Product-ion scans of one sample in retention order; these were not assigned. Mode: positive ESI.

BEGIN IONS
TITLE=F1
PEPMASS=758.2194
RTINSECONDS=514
147.0660 2
207.0316 2
221.0846 4
266.9990 1
281.0514 18
295.0999 1
326.9663 2
341.0185 9
355.0683 5
369.1248 1
415.0350 5
429.0857 8
445.1192 1
503.1064 14
741.2133 1
758.2198 100
END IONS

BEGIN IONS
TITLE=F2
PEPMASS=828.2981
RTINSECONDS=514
88.1132 44
828.2963 100
END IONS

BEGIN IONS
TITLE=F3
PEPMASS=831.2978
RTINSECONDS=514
88.1135 49
89.1156 9
184.0688 15
184.0802 9
185.0706 13
831.2968 100
END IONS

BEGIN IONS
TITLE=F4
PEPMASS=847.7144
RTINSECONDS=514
59.0649 7
184.0821 4
409.3297 4
574.4863 1
575.4966 5
576.5009 3
662.6096 16
662.6593 3
700.4686 1
760.5641 16
787.4822 1
787.5239 6
787.5485 11
812.6385 5
812.6822 4
812.7050 4
830.6885 1
847.7127 100
END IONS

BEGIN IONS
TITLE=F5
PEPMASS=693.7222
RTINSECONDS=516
88.1133 34
266.2863 1
337.2726 3
338.2781 3
395.3485 2
396.3504 3
588.6121 2
606.6179 12
620.5313 4
630.6159 2
658.5831 12
676.5740 1
676.6030 2
693.7198 100
END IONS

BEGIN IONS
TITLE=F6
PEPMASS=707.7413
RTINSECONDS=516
263.2362 3
407.3141 42
408.3176 56
409.3292 42
410.3336 53
411.3454 7
412.3491 9
433.3305 9
434.3324 14
490.3977 4
520.4429 5
573.4891 3
574.4895 19
601.5159 12
602.5193 100
672.5596 4
690.5707 21
END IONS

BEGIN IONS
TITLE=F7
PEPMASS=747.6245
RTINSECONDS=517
59.0632 11
184.0721 1
262.2497 1
357.2031 1
606.5549 1
630.6155 2
648.6146 1
649.5051 1
662.5395 10
747.6187 100
END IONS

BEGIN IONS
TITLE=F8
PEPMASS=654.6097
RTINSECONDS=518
88.1139 1
339.2937 12
341.3087 2
353.3041 4
355.3224 14
381.2861 4
381.3079 1
383.3142 2
409.3248 3
549.4763 3
549.4934 2
619.5651 40
636.6099 2
637.5591 5
654.6131 100
END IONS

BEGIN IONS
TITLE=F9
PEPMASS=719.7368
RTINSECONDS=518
80.9466 3
88.1139 29
184.0735 12
185.0768 7
397.3373 6
398.3339 9
473.3456 3
604.5229 8
604.5525 5
614.5227 3
614.6172 2
614.6382 2
618.6197 4
620.6188 4
632.6364 9
646.5618 1
661.5319 9
661.5527 24
702.4946 3
702.5862 5
702.6199 2
719.7357 100
END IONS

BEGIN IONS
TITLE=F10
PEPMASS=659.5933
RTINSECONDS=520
385.3218 24
412.3552 11
413.3592 18
439.3652 9
439.4067 7
440.3792 41
441.3841 100
442.3860 62
468.4257 6
469.4097 14
469.4258 4
470.4225 11
495.4482 6
498.4419 8
520.5247 4
526.4814 6
526.5015 4
586.5642 11
END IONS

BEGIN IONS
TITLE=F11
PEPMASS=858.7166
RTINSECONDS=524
545.4518 12
547.4732 9
559.4377 5
561.4537 17
563.4654 10
571.4748 4
573.4878 11
587.4611 15
599.5142 5
601.5151 12
603.5326 4
613.4836 13
615.4977 5
763.4999 5
775.5424 2
775.5606 2
793.5537 6
798.4502 2
823.6740 8
823.6974 3
841.6923 24
858.7095 100
END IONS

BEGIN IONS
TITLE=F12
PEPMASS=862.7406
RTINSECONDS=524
545.4537 10
547.4708 25
549.4883 5
573.4879 34
575.4996 6
589.4849 3
599.5035 11
601.5174 8
617.5027 4
809.6956 5
827.7056 100
845.7167 7
862.7390 84
END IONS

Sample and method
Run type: pooled QC
Method: QTOF positive mode
Dataset: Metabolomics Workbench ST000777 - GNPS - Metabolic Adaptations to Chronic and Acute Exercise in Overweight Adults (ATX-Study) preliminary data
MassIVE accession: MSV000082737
